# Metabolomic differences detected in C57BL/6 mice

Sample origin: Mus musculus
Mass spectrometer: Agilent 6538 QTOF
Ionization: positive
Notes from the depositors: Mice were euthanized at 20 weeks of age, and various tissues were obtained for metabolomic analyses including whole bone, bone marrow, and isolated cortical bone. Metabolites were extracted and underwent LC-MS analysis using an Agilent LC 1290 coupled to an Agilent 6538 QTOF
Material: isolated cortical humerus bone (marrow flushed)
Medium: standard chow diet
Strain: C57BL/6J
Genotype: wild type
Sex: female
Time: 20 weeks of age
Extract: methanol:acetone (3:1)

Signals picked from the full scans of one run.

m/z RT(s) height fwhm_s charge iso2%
217.103 479 4.6e3 29 - -
254.965 479 2.8e3 27 - -
338.919 479 2.1e3 19 - -
193.928 479 1.7e3 20 - -
425.303 479 1.5e3 35 - -
790.557 479 1.3e3 10 - -
703.560 480 2.6e3 16 - -
322.946 480 1.9e3 34 - -
837.666 480 1.8e3 15 - -
176.141 480 1.4e3 10 - -
223.030 481 3.6e3 29 - -
256.902 481 2.8e3 79 - -
339.945 481 1.6e3 19 - -
161.981 481 1.4e3 11 - -
259.108 483 1.6e3 11 - -
176.889 483 1.3e3 40 - -
161.101 483 1.3e3 30 - -
153.064 484 2.3e3 19 - -
222.854 484 1.6e3 30 - -
111.943 485 5.6e3 18 - -
736.406 485 2.3e3 7 2 -
499.272 485 1.9e3 10 - -
385.274 485 1.7e3 20 - -
498.596 487 3.8e3 8 - -
139.104 487 2.9e3 15 - -
133.072 487 1.5e3 49 - -
112.083 488 1.4e3 11 - -
305.154 489 1.9e3 16 - -
790.547 489 1.7e3 40 1 -
212.100 491 2.3e3 7 - -
816.692 491 1.3e3 16 - -
212.140 494 3.0e3 60 - -
532.170 494 2.6e3 12 1 -
197.886 494 1.7e3 20 - -
292.869 494 1.6e3 10 - -
193.923 494 1.6e3 11 - -
106.062 494 1.5e3 27 - -
513.279 495 3.5e3 10 3 -
220.860 495 2.4e3 19 - -
228.891 495 1.4e3 26 - -
123.962 496 4.8e3 12 - -
198.121 496 1.7e3 12 - -
262.918 496 1.6e3 153 - -
104.954 498 2.0e3 60 - -
787.655 498 1.7e3 25 - -
198.125 498 1.6e3 15 - -
197.891 499 1.8e3 33 - -
149.935 499 1.5e3 31 - -
126.097 500 2.4e3 27 - -
132.075 500 2.4e3 7 - -
172.861 500 1.8e3 11 - -
213.886 500 1.6e3 20 - -
175.915 502 2.8e3 23 - -
174.874 502 2.2e3 177 - -
179.904 502 1.4e3 40 - -
248.893 503 2.5e3 45 - -
816.692 503 1.3e3 35 - -
111.940 504 5.7e3 80 - -
305.154 504 1.9e3 5 - -
172.856 504 1.8e3 42 - -
112.046 504 1.5e3 18 - -
527.951 506 3.8e3 8 3 -
217.103 507 4.9e3 40 - -
246.857 507 2.5e3 142 - -
526.298 507 2.3e3 7 - -
193.928 507 1.5e3 16 - -
254.866 507 1.3e3 16 - -
178.884 509 1.9e3 48 - -
132.075 510 2.3e3 12 - -
166.133 511 2.6e3 7 - -
305.148 511 2.1e3 7 - -
194.932 511 1.5e3 89 - -
704.566 511 1.5e3 30 - -
760.572 513 1.5e3 8 - -
168.111 514 1.4e3 22 - -
186.898 514 1.3e3 22 - -
120.968 515 6.2e3 25 - -
141.957 515 5.4e3 5 - -
198.125 515 1.6e3 23 - -
542.627 517 5.1e3 5 3 -
541.307 517 2.7e3 4 - -
295.147 517 1.7e3 14 - -
704.575 517 1.4e3 15 - -
213.881 517 1.4e3 25 - -
413.813 518 1.3e3 12 - -
108.957 519 5.6e3 168 - -
134.891 519 2.7e3 63 - -
201.883 519 2.5e3 208 - -
191.856 519 1.6e3 29 - -
161.101 519 1.5e3 20 - -
166.128 522 3.1e3 90 - -
285.276 522 1.5e3 46 - -
371.259 522 1.4e3 26 - -
295.188 524 2.0e3 22 - -
734.567 524 1.9e3 11 - -
158.946 524 1.7e3 22 - -
282.897 524 1.5e3 25 - -
115.975 525 6.9e3 74 - -
120.964 525 5.8e3 67 - -
214.136 525 2.7e3 253 - -
557.299 525 2.5e3 10 3 -
193.923 526 2.3e3 12 - -
161.981 526 1.7e3 11 - -
353.263 528 1.6e3 18 - -
164.925 529 1.7e3 31 - -
126.965 530 5.5e3 8 - -
236.851 532 1.7e3 184 - -
132.075 533 2.1e3 65 - -
193.928 533 1.8e3 8 - -
292.875 533 1.3e3 12 - -
305.154 534 2.3e3 19 - -
126.089 534 2.2e3 8 - -
128.960 536 3.2e3 14 - -
198.121 536 1.6e3 8 - -
123.962 537 5.8e3 8 - -
571.976 537 3.0e3 5 - -
139.104 537 2.7e3 34 - -
226.158 537 1.9e3 31 - -
305.148 540 1.7e3 8 - -
217.097 543 4.2e3 12 - -
734.567 545 1.5e3 23 - -
134.891 547 3.0e3 63 - -
172.861 547 1.5e3 44 - -
186.105 548 1.4e3 12 - -
110.941 549 4.8e3 229 - -
126.961 549 4.5e3 46 - -
220.875 549 1.8e3 8 - -
237.869 549 1.4e3 23 - -
734.557 551 2.0e3 27 - -
116.970 551 1.7e3 10 - -
161.981 551 1.6e3 29 - -
112.954 552 8.5e3 225 - -
305.154 552 2.0e3 29 - -
126.089 552 1.8e3 34 - -
285.271 554 1.4e3 27 - -
184.070 555 4.3e3 11 - -
221.015 555 3.7e3 10 - -
296.062 555 2.0e3 7 - -
135.923 556 2.5e3 11 - -
601.662 556 2.4e3 7 - -
281.092 556 1.7e3 10 - -
342.058 556 1.4e3 5 - -
323.221 556 1.3e3 15 - -
128.960 558 2.8e3 22 - -
158.946 558 1.5e3 12 - -
324.886 558 1.4e3 52 - -
107.070 558 1.4e3 42 - -
111.943 559 3.3e3 12 - -
245.095 559 1.6e3 59 - -
152.901 560 2.9e3 120 - -
198.121 560 1.3e3 14 - -
120.968 564 4.9e3 19 - -
616.338 564 1.3e3 12 - -
123.962 568 4.5e3 29 - -
241.877 568 1.5e3 63 - -
204.889 570 2.3e3 25 - -
226.152 570 1.7e3 64 - -
151.121 570 1.4e3 12 - -
130.084 573 2.1e3 25 - -
197.891 573 1.6e3 35 - -
217.103 574 5.2e3 37 - -
120.964 574 4.2e3 22 - -
158.959 574 1.4e3 18 - -
116.069 574 1.3e3 18 - -
107.965 575 5.7e3 14 - -
111.940 575 4.5e3 31 - -
161.977 575 1.8e3 20 - -
703.569 575 1.3e3 14 - -
107.947 577 5.2e3 11 - -
246.857 577 1.5e3 56 - -
139.104 579 2.5e3 34 - -
285.276 579 1.6e3 10 - -
254.860 581 1.3e3 8 - -
200.852 583 2.2e3 34 - -
213.886 583 1.6e3 78 - -
149.940 583 1.4e3 23 - -
172.856 585 1.8e3 19 - -
116.102 585 1.4e3 18 - -
734.567 585 1.3e3 14 - -
193.928 586 2.4e3 35 - -
305.148 586 1.9e3 19 - -
645.354 586 1.5e3 5 3 -
161.106 586 1.4e3 56 - -
120.968 588 4.5e3 12 - -
217.097 588 3.7e3 12 - -
141.957 592 3.2e3 11 - -
161.981 592 1.8e3 25 - -
254.866 592 1.5e3 15 - -
353.263 592 1.3e3 5 - -
111.943 593 3.6e3 11 - -
282.902 593 1.4e3 10 - -
133.072 593 1.3e3 12 - -
241.882 593 1.3e3 12 - -
126.961 594 3.9e3 22 - -
241.877 594 2.2e3 34 - -
239.234 594 1.3e3 90 - -
179.904 596 1.4e3 38 - -
104.954 596 1.3e3 20 - -
159.965 596 1.3e3 26 - -
141.953 598 3.9e3 19 - -
120.964 598 3.8e3 11 - -
114.955 600 3.5e3 40 - -
305.154 600 2.3e3 38 - -
217.097 601 4.4e3 15 1 -
301.134 601 1.6e3 33 - -
204.884 603 2.4e3 27 - -
194.932 604 1.6e3 12 - -
150.123 605 3.3e3 146 - -
193.923 608 1.7e3 22 - -
198.125 608 1.4e3 11 - -
161.101 608 1.3e3 52 - -
703.569 609 1.6e3 53 - -
318.871 609 1.4e3 10 - -
226.948 611 2.4e3 45 - -
108.961 613 4.1e3 14 - -
285.271 613 1.4e3 8 - -
107.965 616 5.2e3 31 - -
158.946 618 1.3e3 10 - -
160.982 620 4.2e3 83 - -
204.889 620 2.0e3 5 - -
172.861 620 1.5e3 34 - -
139.104 624 1.8e3 20 - -
126.961 626 4.1e3 14 - -
111.940 626 3.0e3 26 - -
193.928 626 2.4e3 33 - -
178.884 626 1.5e3 25 - -
141.957 627 3.7e3 35 - -
353.263 627 1.7e3 37 - -
220.875 627 1.4e3 20 - -
213.886 628 1.6e3 31 - -
144.927 628 1.5e3 7 - -
197.891 628 1.3e3 18 - -
115.956 630 3.5e3 16 - -
158.959 633 1.6e3 20 - -
178.889 633 1.4e3 27 - -
193.923 634 1.3e3 8 - -
108.961 635 3.5e3 12 - -
204.884 635 2.3e3 30 - -
213.881 635 1.4e3 19 - -
285.276 637 1.8e3 23 - -
166.128 639 2.1e3 41 - -
141.953 641 3.2e3 63 - -
111.943 641 2.4e3 11 - -
137.106 642 4.4e3 117 - -
301.140 642 1.3e3 16 - -
126.965 643 3.3e3 14 - -
193.923 649 1.9e3 8 - -
226.152 649 1.6e3 50 - -
161.981 650 1.4e3 22 - -
246.857 650 1.4e3 37 - -
245.095 652 1.5e3 42 - -
215.119 653 2.0e3 97 - -
141.957 654 2.8e3 14 - -
116.947 656 1.6e3 14 - -
111.943 657 2.7e3 10 - -
204.889 658 2.1e3 18 - -
139.104 661 2.2e3 19 - -
220.880 661 2.0e3 83 - -
132.899 661 1.5e3 14 - -
120.968 662 3.3e3 26 - -
285.276 662 1.6e3 25 - -
204.884 667 2.5e3 19 - -
1559.910 667 1.5e3 199 - -
185.095 668 3.7e3 10 - -
170.074 669 2.6e3 14 - -
229.085 669 2.0e3 11 - -
156.887 671 7.4e3 387 - -
128.960 671 1.7e3 42 - -
114.955 672 2.9e3 14 - -
197.910 672 1.3e3 11 - -
241.877 673 1.9e3 20 - -
166.133 675 1.8e3 20 - -
305.154 675 1.5e3 34 - -
349.176 676 1.3e3 20 - -
243.936 676 1.3e3 19 - -
162.123 677 1.6e3 30 - -
161.977 679 1.9e3 158 - -
158.959 679 1.7e3 50 - -
173.076 679 1.4e3 16 - -
215.119 682 1.6e3 16 - -
193.923 682 1.5e3 25 - -
161.101 682 1.5e3 46 - -
140.915 683 1.9e3 35 - -
139.104 683 1.5e3 37 - -
126.961 684 2.3e3 18 - -
178.884 684 1.3e3 11 - -
120.964 686 3.4e3 30 - -
184.883 688 3.7e3 172 - -
108.961 688 3.5e3 11 - -
241.877 690 1.3e3 15 - -
305.148 691 1.8e3 20 - -
111.940 692 2.9e3 16 - -
220.880 692 1.7e3 12 - -
217.103 694 4.2e3 34 - -
213.881 694 1.3e3 22 - -
174.874 695 2.1e3 53 - -
217.097 697 4.6e3 10 - -
114.955 697 3.0e3 18 - -
133.924 697 2.2e3 44 - -
288.918 697 2.0e3 65 - -
126.124 697 1.6e3 15 - -
141.957 698 2.7e3 56 - -
126.965 701 2.8e3 14 - -
262.129 701 1.4e3 23 - -
226.152 702 1.5e3 7 - -
141.953 703 2.5e3 12 - -
285.271 703 1.9e3 8 - -
132.075 706 1.5e3 12 - -
262.918 706 1.4e3 165 - -
301.134 707 1.5e3 8 - -
121.086 707 1.4e3 31 - -
114.914 709 2.2e3 16 - -
213.886 710 1.7e3 69 - -
221.874 710 1.3e3 79 - -
166.128 712 2.0e3 20 - -
220.880 712 1.4e3 33 - -
115.956 713 3.4e3 35 - -
123.962 713 3.1e3 8 - -
197.910 713 1.8e3 8 - -
158.959 713 1.6e3 27 - -
217.097 716 3.6e3 10 - -
134.891 716 2.1e3 49 - -
324.886 717 1.3e3 18 - -
241.877 720 1.6e3 14 - -
120.964 721 2.8e3 29 - -
111.943 721 2.1e3 12 - -
108.961 722 3.0e3 16 - -
148.110 722 2.2e3 72 - -
197.910 722 1.6e3 14 - -
141.953 725 2.3e3 20 - -
200.852 726 1.3e3 49 - -
215.119 729 1.8e3 83 - -
230.884 732 2.4e3 35 - -
193.923 733 1.5e3 29 - -
204.889 733 1.3e3 15 - -
111.940 736 2.6e3 18 - -
305.154 736 1.9e3 48 - -
116.102 740 1.6e3 14 - -
107.965 743 6.1e3 432 - -
126.961 743 3.0e3 26 - -
204.884 743 1.9e3 11 - -
226.152 743 1.5e3 12 - -
217.103 746 4.7e3 114 - -
120.964 746 2.4e3 14 - -
114.088 746 1.3e3 52 - -
197.910 746 1.3e3 20 - -
110.941 750 2.8e3 31 - -
114.955 750 2.4e3 15 - -
134.891 750 1.7e3 71 - -
130.155 750 1.4e3 29 - -
108.957 755 2.8e3 56 - -
297.164 755 1.3e3 29 - -
166.133 758 1.8e3 15 - -
123.962 761 2.6e3 8 - -
112.109 761 1.4e3 15 - -
305.148 761 1.3e3 10 - -
285.271 762 2.0e3 11 - -
120.964 763 3.1e3 16 - -
137.106 766 3.8e3 161 - -
111.940 766 1.9e3 10 - -
166.128 766 1.8e3 53 - -
172.089 766 1.3e3 10 - -
102.127 767 2.3e3 25 - -
220.932 767 1.4e3 12 - -
243.936 767 1.3e3 11 - -
114.088 767 1.3e3 37 - -
138.097 769 9.2e3 11 - -
100.956 769 6.4e3 8 - -
141.953 771 2.4e3 31 - -
285.276 774 2.1e3 4 - -
162.123 774 1.6e3 7 - -
381.291 774 1.3e3 35 - -
100.953 776 7.2e3 142 - -
114.955 776 1.9e3 27 - -
158.976 778 1.4e3 10 - -
294.896 780 1.4e3 15 - -
141.957 781 2.2e3 12 - -
285.271 781 2.0e3 10 - -
289.119 781 1.5e3 44 - -
305.154 781 1.4e3 20 - -
222.895 782 1.3e3 15 - -
108.961 784 2.1e3 7 - -
115.956 786 2.7e3 67 - -
120.964 789 3.0e3 15 - -
138.097 791 9.4e3 29 - -
285.276 791 2.2e3 16 - -
148.906 793 1.6e3 7 - -
108.957 796 4.0e3 30 - -
241.877 796 1.3e3 30 - -
204.889 797 1.5e3 25 - -
297.164 797 1.4e3 29 - -
139.100 799 1.4e3 18 - -
164.925 800 2.8e3 187 - -
353.263 800 2.0e3 67 - -
197.910 800 1.4e3 35 - -
107.006 800 1.4e3 49 - -
111.943 801 1.9e3 14 - -
104.104 803 1.5e3 30 - -
110.941 804 1.8e3 75 - -
120.968 806 2.8e3 11 - -
